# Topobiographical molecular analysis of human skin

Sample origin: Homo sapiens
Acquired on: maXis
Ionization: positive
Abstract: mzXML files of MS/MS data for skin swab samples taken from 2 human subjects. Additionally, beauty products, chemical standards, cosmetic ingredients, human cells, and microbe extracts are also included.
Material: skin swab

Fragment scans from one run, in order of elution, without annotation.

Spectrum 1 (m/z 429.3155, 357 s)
M/Z	182.1160	183.1168	196.0937	200.0308	233.0669	292.0395	322.3118	323.3117	324.3171	353.1435	353.1883	359.2446	378.1745	427.3259
Abundance	84.2	81.6	50.0	63.2	52.6	60.5	68.5	100.0	36.8	50.0	65.8	50.0	55.3	60.5

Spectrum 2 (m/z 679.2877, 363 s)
M/Z	105.0346	221.0929	295.0506	317.7120	337.1029	338.1057	345.1637	355.1446	361.2331	365.1361	366.1338	621.8381	648.4830	675.9764	677.4581
Abundance	7.6	7.6	6.6	9.3	44.6	9.7	6.6	6.2	6.6	100.0	11.4	6.6	6.6	6.6	5.5

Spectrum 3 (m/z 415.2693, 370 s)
M/Z	91.0510	103.0532	119.0848	132.0530	135.0791	147.0793	148.0872	158.0741	173.0932	191.1048	192.1124	252.1118	265.1816	266.1855	283.8248	398.2327	398.3239	399.2130
Abundance	7.5	8.2	13.0	7.5	12.6	11.6	7.8	10.2	16.4	100.0	15.4	9.2	37.9	13.3	7.8	7.5	9.9	13.0

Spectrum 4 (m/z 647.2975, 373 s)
M/Z	144.0766	178.1154	194.1282	254.1605	335.1262	336.1291	337.1061	338.1101	339.1553	355.2207	377.1935	461.0449	513.8305	604.0510	628.3709	629.4130	644.5189	645.4941
Abundance	3.6	3.5	3.9	4.1	100.0	21.5	33.3	6.9	3.5	3.2	3.0	3.6	3.3	3.0	3.0	5.0	3.0	4.2

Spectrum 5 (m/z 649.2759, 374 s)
M/Z	109.0809	243.1508	264.1879	275.2491	297.2385	335.1250	336.0830	336.1269	337.1037	338.1062	338.1512	339.1132	345.1755	377.1899	399.1730	595.4379
Abundance	3.2	3.1	3.6	3.4	4.7	100.0	2.8	14.0	45.9	16.5	5.8	3.5	3.5	2.9	2.8	2.8

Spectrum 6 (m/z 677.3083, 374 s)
M/Z	121.0584	200.8897	217.1234	227.2043	300.0514	319.1921	337.1051	338.1069	362.8264	365.1360	366.1395	367.1536	367.2784	368.2087	369.4572	399.1800	477.2011	591.1183
Abundance	7.0	6.4	6.1	5.4	6.4	10.6	6.4	6.4	6.7	100.0	36.5	7.0	7.0	6.1	6.1	7.4	6.1	6.4

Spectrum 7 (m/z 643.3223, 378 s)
M/Z	133.1015	157.1225	227.2007	243.1506	274.8307	283.1926	291.2181	301.1469	365.1350	366.1395	367.1524	374.2108	383.2100	457.3423	459.2747	477.0097	557.8830	640.8865
Abundance	7.5	13.4	11.0	7.5	7.5	8.7	8.3	11.4	100.0	13.8	10.2	9.1	8.7	10.2	7.9	9.1	7.9	7.9

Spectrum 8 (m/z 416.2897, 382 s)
M/Z	120.0888	124.9922	133.0878	151.0982	154.9288	169.1925	234.9253	257.2455	259.2505	263.1320	271.1529	283.0888	319.2847	320.2856	369.1605	370.1624	387.1718	394.1731
Abundance	10.1	10.1	8.5	19.4	9.3	8.1	8.5	11.7	9.3	9.3	22.3	8.5	100.0	22.3	38.5	21.1	11.3	8.9

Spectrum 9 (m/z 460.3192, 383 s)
M/Z	112.0872	133.0867	152.0984	177.1094	195.1234	224.9320	255.1881	310.8815	315.1807	363.3097	364.3151	365.3227	369.1587	371.1469	373.1537	410.1949	441.3214
Abundance	5.6	8.6	7.0	8.9	24.0	5.3	6.4	5.9	12.8	100.0	21.2	8.9	7.8	5.6	5.6	6.1	12.5

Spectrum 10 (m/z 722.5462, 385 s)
M/Z	99.0563	107.0862	115.1066	154.9286	170.0571	189.0944	243.1752	263.1382	337.1074	393.2180	408.2376	419.1801	435.2593	486.0646	529.3718	681.3527	705.4767	706.4822
Abundance	42.5	44.7	48.9	42.5	42.5	42.5	57.5	44.7	51.1	48.9	44.7	51.1	46.8	51.1	55.3	42.5	100.0	76.6

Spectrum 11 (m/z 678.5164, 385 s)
M/Z	127.1486	133.0906	198.0925	219.1198	221.1441	247.2025	274.1651	309.1976	337.1038	349.1800	352.0796	365.1386	366.1380	385.1465	573.3250	661.4490	663.4713	674.4373
Abundance	22.1	34.7	22.1	43.2	23.2	35.8	26.3	22.1	32.6	27.4	26.3	99.0	65.3	25.3	26.3	100.0	27.4	24.2

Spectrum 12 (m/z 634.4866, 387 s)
M/Z	121.0616	132.9824	133.0862	175.0975	199.1266	291.2299	329.1631	335.2608	337.1012	339.1585	345.9663	353.2166	359.2334	365.1439	491.2889	617.4286	618.4312	619.4288
Abundance	27.8	15.7	54.3	30.7	17.1	57.1	18.6	18.6	17.9	32.9	15.7	16.4	21.4	20.0	23.6	100.0	34.3	37.9

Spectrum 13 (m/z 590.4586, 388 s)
M/Z	105.0714	118.0779	119.0477	119.0890	121.0661	124.0782	177.1125	211.1333	221.1416	299.1889	335.2622	447.2609	448.2660	529.3702	570.1122	573.4014	574.3997	575.4104
Abundance	11.9	10.9	10.4	11.4	11.9	13.4	16.4	11.9	14.4	11.9	23.9	13.9	14.4	16.4	11.4	100.0	27.4	13.4

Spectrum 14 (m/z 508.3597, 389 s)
M/Z	112.0452	155.0712	171.0648	202.8726	215.0937	243.1197	268.8257	272.8009	279.9333	408.3467	421.2281	429.3163	430.3217	460.0079	483.8159	485.8277	503.9901
Abundance	21.0	15.2	20.0	19.1	20.0	19.1	22.9	21.0	20.0	15.2	22.9	100.0	27.6	18.1	14.3	15.2	19.1

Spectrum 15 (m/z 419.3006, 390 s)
M/Z	102.0668	141.1112	166.8678	239.1555	307.1386	315.1624	337.0964	339.1584	368.1625	380.0794	396.1926
Abundance	72.7	69.7	60.6	57.5	57.5	57.5	42.4	100.0	63.6	75.7	60.6

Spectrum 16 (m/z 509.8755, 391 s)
M/Z	132.9434	133.0849	221.1317	259.0938	261.1363	309.1874	414.7595	429.3171	430.3261	431.3148	498.8611	499.8700	501.3289	501.8482	507.3275	507.3790	507.8740	508.3222
Abundance	6.3	7.0	8.1	5.7	5.5	5.7	7.9	100.0	17.5	6.1	11.8	7.6	8.1	6.8	24.5	14.0	8.3	6.8

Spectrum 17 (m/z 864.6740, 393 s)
M/Z	117.0904	133.0845	156.0072	175.0927	177.1099	211.1303	224.0772	257.2451	265.1612	345.2011	482.2040	575.2926	725.2632	755.0268	847.6050	848.6077	849.6025	863.0150
Abundance	42.6	41.0	31.2	32.8	31.2	32.8	32.8	72.1	54.1	31.2	36.1	54.1	36.1	34.4	100.0	44.3	39.3	37.7

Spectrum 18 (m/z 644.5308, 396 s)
M/Z	117.1054	133.0848	177.1125	213.2201	221.1332	257.2478	265.1665	301.2737	441.2821	451.7596	460.3063	562.3292	583.4568	607.3922	627.4680	628.4665	629.4730	630.4700
Abundance	7.3	19.0	14.6	12.4	14.2	12.0	15.7	13.5	8.0	7.7	8.4	7.7	9.5	7.7	100.0	40.5	12.0	8.8

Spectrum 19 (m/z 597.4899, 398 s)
M/Z	115.1117	133.0848	169.1959	170.1922	173.1532	175.1348	177.1127	213.2207	221.1381	231.1919	236.9990	257.2474	301.2734	415.2543	539.4139	551.0015	583.4393	584.4413
Abundance	7.2	20.7	7.2	7.2	33.1	12.1	15.4	10.8	11.5	11.8	7.5	25.2	11.5	17.4	8.2	7.9	100.0	37.7

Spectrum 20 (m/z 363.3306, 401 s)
M/Z	111.1139	113.1337	114.1362	133.0855	134.0877	151.0922	152.1010	163.0741	164.0746	169.1960	177.1138	178.1126	195.1204	195.1599	196.1259	213.2174	257.2474	258.8506
Abundance	8.7	7.5	10.3	67.2	8.3	15.4	7.5	13.8	8.7	13.4	20.2	7.9	100.0	10.3	7.9	15.8	12.3	7.9

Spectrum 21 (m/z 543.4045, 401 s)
M/Z	166.0907	175.9435	249.0139	254.1667	255.2424	296.2030	311.1924	354.2014	355.2130	357.6866	369.8584	434.1613	442.4903	500.1589	501.0352	507.4909	523.3561	535.9800
Abundance	54.4	43.5	43.5	65.2	63.1	52.2	43.5	100.0	78.2	41.3	43.5	43.5	41.3	52.2	60.9	52.2	45.6	54.4

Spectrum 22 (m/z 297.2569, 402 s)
M/Z	97.0660	133.0953	183.0605	195.1182	223.0902	233.2250	233.9451	239.2337	254.9433	257.2452	258.2509	267.0813
Abundance	23.0	27.6	21.8	25.3	25.3	21.8	24.1	24.1	19.5	100.0	17.2	31.0

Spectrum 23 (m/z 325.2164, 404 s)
M/Z	117.0947	143.1068	149.0611	173.9895	195.1026	245.8832	267.2714	269.1363	285.2756	286.2832	293.2539	303.2912	304.2985
Abundance	42.3	38.5	36.5	38.5	57.7	36.5	36.5	69.2	100.0	73.1	40.4	63.5	40.4

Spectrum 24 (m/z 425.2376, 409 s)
M/Z	177.1297	241.1583	261.1204	271.1616	288.9394	318.6949	324.9364	365.1877	385.1712	405.3591	407.3338	422.3985	423.2693
Abundance	44.8	32.8	34.5	34.5	43.1	43.1	32.8	100.0	44.8	53.4	31.0	32.8	32.8

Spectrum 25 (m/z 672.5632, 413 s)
M/Z	109.0788	115.1115	120.9577	124.0781	173.1528	174.1522	175.1332	231.1938	253.1502	289.2310	291.2148	306.6754	306.9087	308.2372	331.1877	539.8671	644.6064	655.4998
Abundance	19.6	64.3	19.6	20.5	100.0	17.8	17.8	80.3	17.8	30.4	33.9	20.5	18.7	20.5	17.8	23.2	22.3	43.7

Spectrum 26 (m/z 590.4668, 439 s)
M/Z	117.0710	146.0735	177.1136	251.1233	252.1262	280.1626	283.2685	329.3122	349.1870	350.7975	365.1283	369.2970	449.2474	533.0974	548.2048	579.8749	587.8832
Abundance	70.3	77.8	74.1	74.1	77.8	70.3	74.1	77.8	70.3	85.2	96.3	55.5	59.3	100.0	51.8	77.8	81.5

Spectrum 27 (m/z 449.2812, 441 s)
M/Z	107.9603	197.2288	239.1473	285.2759	334.1645	338.1084	365.1369	369.2969	370.1258	370.3000	423.2238	435.3650
Abundance	7.1	7.1	17.7	5.6	8.3	7.9	6.8	100.0	7.1	24.4	7.9	17.7

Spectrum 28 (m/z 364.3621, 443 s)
M/Z	125.1343	133.0845	151.0955	195.1207	243.0959	275.8992	285.2780	304.3085	347.3130	348.3178
Abundance	21.6	18.2	100.0	30.7	17.0	25.0	35.2	29.5	43.2	36.4

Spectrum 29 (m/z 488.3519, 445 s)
M/Z	123.1188	132.9892	175.0243	175.1306	177.1172	195.1221	195.1710	197.2206	200.1547	283.2551	286.2774	291.2419	391.3418	392.3441	394.7180	399.8577	408.3663	486.8121
Abundance	6.6	5.1	5.6	5.6	6.1	11.2	5.9	9.0	4.9	7.8	4.9	4.9	100.0	24.9	5.4	5.6	7.8	5.9

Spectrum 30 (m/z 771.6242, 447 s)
M/Z	115.1122	117.0896	173.1532	174.1259	174.1561	175.1308	217.1847	231.1951	232.2022	233.1724	247.1965	265.0155	289.2376	347.2835	349.2659	351.2632	399.2059	434.3517
Abundance	35.6	16.0	100.0	5.9	14.6	23.5	6.2	63.0	13.4	12.6	6.7	6.2	32.5	9.5	6.4	6.4	6.2	6.4

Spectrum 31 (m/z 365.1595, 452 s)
M/Z	162.9309	347.3168	363.2123
Abundance	52.8	100.0	47.2

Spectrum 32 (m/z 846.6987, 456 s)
M/Z	107.9686	115.1101	117.0861	173.1539	231.1965	232.1724	233.1823	249.2058	289.2321	367.2703	369.2657	431.7863	467.9128	481.3926	483.3439	537.6931	829.6352	830.6248
Abundance	28.4	26.3	24.2	100.0	45.3	22.1	22.1	21.1	33.7	30.5	23.2	22.1	24.2	22.1	32.6	25.3	73.7	22.1

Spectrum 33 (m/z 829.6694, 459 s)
M/Z	115.1105	117.0916	173.1531	174.1597	175.1321	231.1954	232.1976	233.1733	249.2046	289.2386	290.2362	291.2115	308.2513	321.0809	331.2492	347.2782	365.2920	405.3225
Abundance	51.4	13.2	100.0	9.3	12.7	89.4	14.0	19.4	10.3	35.4	16.8	10.1	6.2	5.7	7.8	12.4	8.0	11.4

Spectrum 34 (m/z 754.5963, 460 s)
M/Z	117.0920	166.1214	173.1533	203.9813	231.1861	256.0975	289.2379	309.2328	560.4359	701.1166	732.9269	744.5723	746.5232	751.4692	751.5711	752.0745	752.5745	753.0820
Abundance	24.9	6.6	14.1	7.5	6.3	6.3	6.9	6.3	7.2	6.6	6.9	6.9	7.2	6.6	100.0	56.3	44.3	23.1

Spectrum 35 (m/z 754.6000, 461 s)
M/Z	101.0989	115.1087	116.1129	117.0876	133.0853	157.1239	173.1550	328.7746	347.2785	365.1299	414.8115	743.5459	751.5763	752.0733	752.1641	752.2095	752.5710	753.0773
Abundance	7.4	8.7	6.3	6.3	7.4	6.6	18.2	6.3	8.2	10.8	6.6	10.1	54.0	100.0	9.0	11.1	49.2	34.7

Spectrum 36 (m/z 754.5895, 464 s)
M/Z	115.1098	117.0912	173.1528	174.1503	175.1346	231.1968	233.1765	337.1046	365.1378	428.3173	445.9299	743.5695	747.1907	751.5735	752.0723	752.5775	753.0060	753.0782
Abundance	5.9	14.3	22.2	5.1	5.4	4.9	5.6	8.7	10.4	4.1	4.3	4.9	4.3	100.0	57.7	57.5	5.1	16.8

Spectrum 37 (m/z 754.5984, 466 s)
M/Z	115.1125	117.0891	137.1062	173.1551	174.1531	231.1930	233.1745	269.7227	291.2125	291.7306	504.3558	743.0750	743.5536	744.0492	751.5723	752.0748	752.5801	753.0779
Abundance	6.6	15.3	4.6	15.6	4.6	7.5	5.4	6.8	5.1	4.3	4.6	4.8	9.5	8.5	100.0	85.9	33.2	13.4

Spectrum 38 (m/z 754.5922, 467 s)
M/Z	115.0726	117.0909	159.1367	173.1552	221.7854	337.0967	365.1444	369.2578	386.3024	602.4340	743.0555	744.0785	751.5740	751.9999	752.0748	752.3100	752.5757	753.0797
Abundance	6.7	6.9	4.1	18.7	4.7	5.4	4.8	4.5	4.1	4.5	5.7	8.3	75.8	7.6	100.0	5.7	51.5	19.9

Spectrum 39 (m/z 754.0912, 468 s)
M/Z	115.1115	117.0893	173.1532	174.1258	174.1573	175.1298	176.1359	177.1400	231.1977	301.2126	327.7734	485.3444	743.0591	743.5583	744.5665	751.5745	752.0756	752.5752
Abundance	9.9	8.6	11.4	2.9	3.7	3.1	3.6	2.6	8.2	4.6	3.1	3.4	3.2	5.1	3.7	100.0	84.2	47.4

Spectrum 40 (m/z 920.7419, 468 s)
M/Z	245.9399	247.9343	248.9111	299.9254	321.9315	339.9393	341.9349	411.9240	433.9276	452.9451	453.9551	454.9244	565.9649	657.9778	675.9755	676.9638	677.9749	789.9903
Abundance	37.2	31.1	25.6	18.9	63.4	23.2	20.1	18.9	20.7	18.9	23.8	28.1	48.2	18.3	20.1	18.3	56.1	100.0

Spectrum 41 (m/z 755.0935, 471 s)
M/Z	115.1114	117.0924	173.1533	175.1296	231.1925	289.2378	369.2607	371.2527	386.3297	738.4940	743.0724	743.5501	746.0475	751.5748	752.0743	752.5781	753.0796	753.5756
Abundance	10.0	6.8	17.4	5.1	6.2	7.3	4.5	6.7	4.7	4.4	5.0	5.8	5.0	59.8	100.0	56.5	24.1	12.4

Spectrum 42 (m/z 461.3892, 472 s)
M/Z	115.1117	117.0917	173.1520	193.1429	231.1925	243.1756	272.1931	289.2295	327.7588	347.2834	378.3614	383.3123	452.8496	453.3523	453.8506	455.3302	455.8288	456.3313
Abundance	41.5	13.7	26.6	12.9	40.3	26.2	26.6	14.5	18.5	16.9	14.5	25.8	78.6	33.5	14.1	100.0	25.8	20.6

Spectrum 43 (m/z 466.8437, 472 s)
M/Z	100.0759	115.1075	173.1574	185.1332	214.1539	215.1570	222.1465	265.1623	272.1971	404.3582	455.3269	455.8235	456.3361	463.8377	464.2765	464.3472	464.8374	465.2688
Abundance	28.9	46.7	53.4	56.7	28.9	26.7	31.1	26.7	27.8	26.7	100.0	75.6	40.0	87.8	36.7	68.9	40.0	33.3

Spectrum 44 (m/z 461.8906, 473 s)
M/Z	115.1114	117.0918	173.1530	185.1347	214.1544	231.1965	243.1742	272.1964	298.7377	301.2149	330.2474	362.3342	383.3133	452.8516	453.3523	453.8472	455.3279	455.8291
Abundance	31.8	17.0	73.6	13.5	40.9	27.7	16.7	16.7	16.0	24.5	15.1	17.3	40.6	48.7	42.1	14.1	100.0	69.5

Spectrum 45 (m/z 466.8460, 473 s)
M/Z	115.0768	115.1108	173.1527	185.1348	272.1964	272.6956	273.2014	359.2899	384.3138	448.2910	450.3830	455.3264	455.8298	463.8419	464.2760	464.3431	464.8431	465.3423
Abundance	21.2	66.3	100.0	22.1	34.5	35.4	37.2	23.0	31.0	23.0	21.2	71.7	43.4	31.0	35.4	76.1	75.2	21.2

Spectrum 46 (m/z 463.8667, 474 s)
M/Z	115.1102	117.0903	173.1517	185.1341	214.1544	231.1961	232.1946	233.1737	243.1748	272.1949	273.1718	289.2374	301.2152	383.3127	452.8479	453.3505	455.3285	455.8276
Abundance	18.7	12.3	31.3	15.3	45.0	20.7	11.3	12.7	33.3	18.0	11.3	21.3	15.3	100.0	46.7	17.7	63.3	54.0

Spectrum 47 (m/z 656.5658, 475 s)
M/Z	117.0903	133.0855	143.0877	279.9663	283.1689	338.1048	339.0999	341.1899	358.3409	371.2358	397.2442	485.2572	488.0892	549.9980	639.5052	640.5070	641.5181	642.5264
Abundance	14.7	34.7	16.7	15.3	14.7	16.0	14.7	18.0	16.7	14.7	18.0	17.3	14.7	16.0	100.0	64.7	28.0	28.7

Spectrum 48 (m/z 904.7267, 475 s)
M/Z	115.1115	133.0877	173.1526	189.1519	217.1788	231.1961	232.1991	233.1777	253.1912	289.2332	290.2433	347.2754	405.3201	423.3328	485.2427	887.6677	889.6699	902.6819
Abundance	33.7	12.9	100.0	13.9	18.3	60.4	16.3	22.3	12.4	30.7	19.3	37.6	21.3	12.9	14.4	30.2	15.3	26.7

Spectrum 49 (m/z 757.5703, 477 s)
M/Z	115.1117	117.0904	173.1530	175.1321	185.1322	371.2463	429.2788	621.4174	659.4623	675.4757	745.5291	746.5386	753.5714	754.0522	754.5522	755.0529	755.5530	756.0590
Abundance	12.2	8.8	13.2	4.7	4.4	11.8	5.2	4.4	5.3	4.2	6.0	4.2	6.1	76.0	100.0	76.8	13.7	12.9

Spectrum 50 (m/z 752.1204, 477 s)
M/Z	115.1115	116.1157	117.0908	173.1536	174.1572	175.1311	231.1932	233.1758	289.2349	347.2912	387.2766	405.3208	429.2895	503.3399	743.0551	743.5690	744.0593	745.5358
Abundance	72.6	25.8	62.6	100.0	41.6	33.7	54.2	56.8	19.5	17.9	22.1	20.5	25.3	15.3	32.6	30.0	35.3	17.9

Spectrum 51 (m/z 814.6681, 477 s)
M/Z	119.0888	128.9506	133.0854	239.1553	270.8372	273.0732	351.0395	354.8418	365.1424	384.3548	388.9130	412.9430	441.2527	497.7957	583.1829	638.6231	785.3269	797.6122
Abundance	46.4	58.5	46.4	53.7	63.4	46.4	46.4	46.4	48.8	51.3	46.4	53.7	53.7	53.7	48.8	65.9	48.8	100.0

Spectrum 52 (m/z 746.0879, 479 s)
M/Z	115.1120	117.0913	173.1538	174.1575	175.1338	231.1950	233.1722	233.2000	241.1983	269.7167	272.1986	298.7401	328.2626	356.7823	743.0587	743.5596	744.0640	744.5588
Abundance	26.0	21.3	45.1	11.9	12.6	52.2	22.0	13.5	10.8	15.5	11.0	21.8	13.9	14.6	100.0	83.0	40.1	14.8

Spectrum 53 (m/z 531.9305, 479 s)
M/Z	157.1213	215.1355	233.1823	262.2102	273.2084	291.2249	315.0175	331.2541	458.2012	468.9368	511.0348	526.3616	526.3936	529.2755	529.4091	529.5549	530.2764	530.4098
Abundance	13.5	9.0	8.3	6.9	6.9	7.6	6.9	5.2	8.0	9.0	6.6	7.6	7.3	11.4	100.0	7.3	5.5	33.9

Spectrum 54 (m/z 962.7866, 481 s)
M/Z	117.0902	231.1954	294.0029	311.2915	529.2816	532.9269	789.9908	921.9991	945.7064	946.7013
Abundance	59.6	42.6	42.6	91.5	29.8	40.4	51.1	100.0	44.7	27.7

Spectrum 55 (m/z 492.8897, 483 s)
M/Z	115.1110	117.0909	173.1526	214.1533	233.1750	243.1758	272.1947	272.6966	299.2445	301.2173	481.8712	482.3741	482.8761	484.3495	484.8516	485.3488	490.3840	490.8852
Abundance	29.4	19.8	50.6	28.2	12.3	20.2	13.5	16.9	20.0	13.7	61.7	63.4	22.4	100.0	59.0	19.3	34.9	29.9

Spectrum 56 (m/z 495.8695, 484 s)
M/Z	115.1106	173.1540	175.1348	185.1345	214.1535	231.1949	233.1786	243.1727	272.1948	272.6974	301.2172	427.3005	484.3493	484.8504	485.3508	492.8621	493.3638	493.8656
Abundance	20.7	36.1	10.8	13.4	31.8	14.7	9.9	8.8	19.2	15.6	11.7	8.6	62.7	61.2	32.4	94.4	100.0	35.4

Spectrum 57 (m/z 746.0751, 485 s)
M/Z	115.1114	117.0911	173.1537	174.1558	175.1315	231.1938	233.1745	272.1964	299.2373	347.2791	356.7884	385.8044	405.3246	414.8184	743.0594	743.5612	744.0602	744.5649
Abundance	37.6	21.3	82.7	11.4	14.5	45.5	19.2	13.2	12.8	13.8	13.0	11.4	12.2	12.4	95.7	100.0	21.9	17.4

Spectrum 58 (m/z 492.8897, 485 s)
M/Z	115.1115	117.0896	173.1542	185.1357	214.1521	231.1953	233.1764	243.1748	269.7192	272.1964	481.8714	482.3702	482.8738	484.3499	484.8518	485.3500	490.3845	490.8836
Abundance	36.6	19.8	77.2	18.5	28.2	28.1	20.5	28.5	19.3	22.9	80.0	48.0	22.4	100.0	54.9	21.2	27.3	27.8

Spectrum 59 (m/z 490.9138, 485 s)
M/Z	115.1111	117.0892	173.1526	214.1540	231.1945	233.1736	241.2010	243.1767	269.7189	270.2187	272.1963	298.7384	347.2756	481.8703	482.3737	482.8709	484.3456	484.8479
Abundance	23.5	11.6	51.4	19.6	26.6	15.4	14.1	15.1	14.8	19.4	12.7	13.2	14.5	100.0	62.4	27.2	61.9	42.7

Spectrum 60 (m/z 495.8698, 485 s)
M/Z	115.1116	117.0896	173.1519	185.1345	214.1536	231.1968	233.1761	243.1745	272.1971	301.2166	330.2343	484.3497	484.8497	485.3528	492.8605	493.3632	493.8662	494.3651
Abundance	22.3	13.9	48.1	16.0	38.5	15.8	11.5	31.8	16.9	11.2	11.0	100.0	61.7	31.2	84.6	86.6	25.1	12.5

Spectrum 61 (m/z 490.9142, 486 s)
M/Z	115.1107	173.1532	175.1333	214.1556	231.1958	233.1746	243.1766	269.7184	272.1982	289.2377	298.7393	327.7614	481.8717	482.3720	482.8752	484.3493	484.8522	485.3492
Abundance	31.3	82.5	14.4	18.5	22.5	16.4	29.9	22.5	15.1	20.7	17.0	11.2	95.2	58.1	30.6	100.0	39.5	25.7

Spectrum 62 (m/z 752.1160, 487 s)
M/Z	115.0759	115.1115	116.1138	117.0904	159.1368	173.1532	174.1536	175.1310	231.1933	233.1729	289.2380	365.1367	407.3034	429.2817	544.3941	743.0581	743.5620	744.0554
Abundance	13.6	43.1	12.1	45.7	11.0	100.0	15.0	26.0	34.1	39.6	11.3	17.3	10.4	17.6	10.7	56.9	37.9	11.9

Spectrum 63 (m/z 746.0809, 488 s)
M/Z	115.1118	117.0894	157.1215	159.1359	173.1523	174.1546	175.1310	214.1579	231.1949	233.1747	269.7164	298.7394	327.7623	347.2784	743.0565	743.5640	744.0660	744.5657
Abundance	37.2	16.6	10.3	9.9	100.0	10.8	20.8	10.1	24.4	23.1	15.2	14.4	22.2	10.5	64.6	84.5	46.6	18.4

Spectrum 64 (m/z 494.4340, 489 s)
M/Z	115.1104	117.0887	173.1516	175.1353	185.1339	214.1528	231.1943	232.1951	233.1751	239.1479	243.1730	267.1407	272.2025	311.2118	347.2775	389.2593	449.3792	492.8429
Abundance	53.9	40.3	91.6	25.3	100.0	85.1	87.0	25.3	26.0	20.1	46.8	22.7	53.2	23.4	19.5	19.5	62.4	26.6

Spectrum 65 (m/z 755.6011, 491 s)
M/Z	115.0744	115.1112	117.0915	173.1534	175.1329	231.1948	233.1722	298.7494	327.7662	371.2397	429.2866	659.4733	751.5715	752.0768	752.5757	753.0746	753.5746	754.0505
Abundance	3.1	4.2	4.2	17.3	4.1	3.4	2.7	2.2	3.2	2.9	2.8	2.6	21.3	53.1	49.8	15.7	5.4	100.0

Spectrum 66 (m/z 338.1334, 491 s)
M/Z	207.9156	238.9893
Abundance	100.0	86.3

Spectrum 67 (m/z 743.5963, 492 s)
M/Z	115.0742	115.1107	117.0906	173.1535	175.1310	231.1960	233.1733	241.2005	269.7253	272.1973	289.2381	301.2208	327.7581	328.2545	347.2812	357.2783	359.2578	472.8498
Abundance	27.7	61.6	54.0	100.0	26.8	54.0	49.6	35.2	24.1	39.3	42.0	24.6	45.5	27.2	21.9	21.0	30.8	19.2

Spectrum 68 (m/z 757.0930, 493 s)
M/Z	115.1096	117.0903	173.1559	231.1956	272.1969	429.2786	445.3091	745.5441	746.0358	752.5654	753.0833	753.5850	754.0520	754.5521	754.9601	755.0526	755.2451	755.5585
Abundance	5.7	4.8	6.2	3.3	4.7	3.5	3.0	3.0	4.7	3.9	3.2	4.1	92.0	100.0	3.5	44.5	2.9	19.9

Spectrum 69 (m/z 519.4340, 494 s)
M/Z	117.0896	173.1532	174.1601	175.1306	214.1591	231.1928	233.1809	243.1739	269.7160	272.1935	327.7626	347.2783	510.8945	511.3915	511.8918	512.3928	513.3660	513.8683
Abundance	22.6	33.1	10.9	9.1	13.4	12.6	14.3	13.4	18.9	13.7	15.1	13.1	100.0	48.6	43.4	11.1	59.2	22.3

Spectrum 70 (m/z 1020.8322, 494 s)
M/Z	115.1088	116.1157	117.0916	160.1439	173.1553	175.1399	203.0679	231.1908	233.1762	290.2426	366.1433	405.3228	481.1826	483.3444	705.3839	771.3551	1003.7356	1004.7736
Abundance	45.3	45.3	50.0	59.6	95.3	47.6	57.2	92.9	50.0	64.3	45.3	33.3	45.3	35.7	45.3	45.3	100.0	47.6

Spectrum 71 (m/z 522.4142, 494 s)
M/Z	115.1122	117.0903	173.1523	214.1544	231.1963	243.1740	272.1954	298.7401	510.8945	511.3929	511.8938	512.3951	513.3697	513.8704	514.3840	519.4063	519.9074	520.4070
Abundance	28.2	21.8	50.5	27.7	27.7	22.8	28.2	32.7	67.9	100.0	49.5	21.3	84.2	58.0	22.3	64.9	92.1	34.7

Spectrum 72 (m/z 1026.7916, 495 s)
M/Z	173.1475	226.9492	231.1936	249.2115	289.2414	302.7986	331.2135	408.3021	521.0750	558.5593	693.7499	824.4354	928.9910	951.7068	1021.7805	1022.7839	1023.7911	1024.7908
Abundance	14.0	12.6	27.1	11.2	8.9	8.9	8.9	9.8	8.9	9.8	8.9	8.9	8.9	9.8	88.3	100.0	73.4	10.8

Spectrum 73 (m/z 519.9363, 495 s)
M/Z	115.1122	117.0909	173.1530	214.1552	231.1951	233.1774	243.1781	269.7205	272.1952	289.2377	298.7387	299.2404	510.8919	511.3924	511.8974	512.3974	513.3699	513.8693
Abundance	15.9	12.5	41.4	8.9	14.4	11.0	13.2	10.4	9.4	9.2	11.5	13.2	100.0	61.6	20.8	8.9	48.3	21.5

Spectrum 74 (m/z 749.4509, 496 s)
M/Z	115.1120	159.1348	173.1534	185.1343	231.1947	233.1764	243.1756	269.7201	289.2380	291.2170	298.7410	301.2184	308.2518	327.7571	356.7846	405.3262	743.0597	743.5599
Abundance	58.3	20.7	100.0	25.9	51.7	47.9	44.1	62.7	22.8	23.1	68.6	19.7	21.0	43.8	33.1	25.9	52.7	47.6
